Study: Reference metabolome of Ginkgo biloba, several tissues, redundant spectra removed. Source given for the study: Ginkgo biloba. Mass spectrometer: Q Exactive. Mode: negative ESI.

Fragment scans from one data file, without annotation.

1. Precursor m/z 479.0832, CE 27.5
strong (>30%): 87.0073 96.9587 115.0023 125.0231 165.0183 175.0239 177.0184 343.0457
medium (5-30%): 71.0123 135.0286 137.0232 151.0025 202.9979 217.0137

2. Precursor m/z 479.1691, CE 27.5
strong (>30%): 89.0230 293.0878 443.1910 479.1695
medium (5-30%): 59.0124 71.0123 72.9915 99.0072 101.0228 125.0232 149.0448 149.0963 191.0557 233.0671

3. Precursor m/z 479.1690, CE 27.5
strong (>30%): 96.9587 479.1692
medium (5-30%): 59.0125 89.0231 316.0246 317.0308 443.1930
weak (<5%): 71.0124 72.9921 101.0233 119.0346 151.0028 179.0556 203.1437

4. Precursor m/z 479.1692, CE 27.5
strong (>30%): 96.9588 479.1689
medium (5-30%): 59.0123 78.9576 89.0229 96.9682 151.0024 316.0228 317.0298 443.1935
weak (<5%): 71.0124 137.0233 179.0553 299.0193

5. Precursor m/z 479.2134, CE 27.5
strong (>30%): 59.0124 71.0124 89.0230 101.0230 131.0337 149.0444
medium (5-30%): 61.9869 73.0280 113.0230 191.0554 255.0298 284.0327 417.0830 419.1927

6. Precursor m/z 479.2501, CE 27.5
strong (>30%): 59.0124 71.0124 96.9587 101.0230 291.1815 437.2394
medium (5-30%): 61.9869 73.0281 83.0123 85.0280 89.0228 113.0230 161.0447 479.2509

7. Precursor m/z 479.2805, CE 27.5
strong (>30%): 231.1024 259.0976 479.2843
medium (5-30%): 203.1076 311.1676 377.1785 431.2272 443.2263 461.2388
weak (<5%): 215.1097 217.1245 231.1388 260.1053 325.1821

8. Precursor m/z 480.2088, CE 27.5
strong (>30%): 61.9869

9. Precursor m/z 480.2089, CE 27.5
strong (>30%): 61.9869
weak (<5%): 59.0125

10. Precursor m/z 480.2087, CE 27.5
strong (>30%): 61.9869

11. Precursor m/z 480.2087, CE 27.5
strong (>30%): 61.9869

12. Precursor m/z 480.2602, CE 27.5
strong (>30%): 61.9869
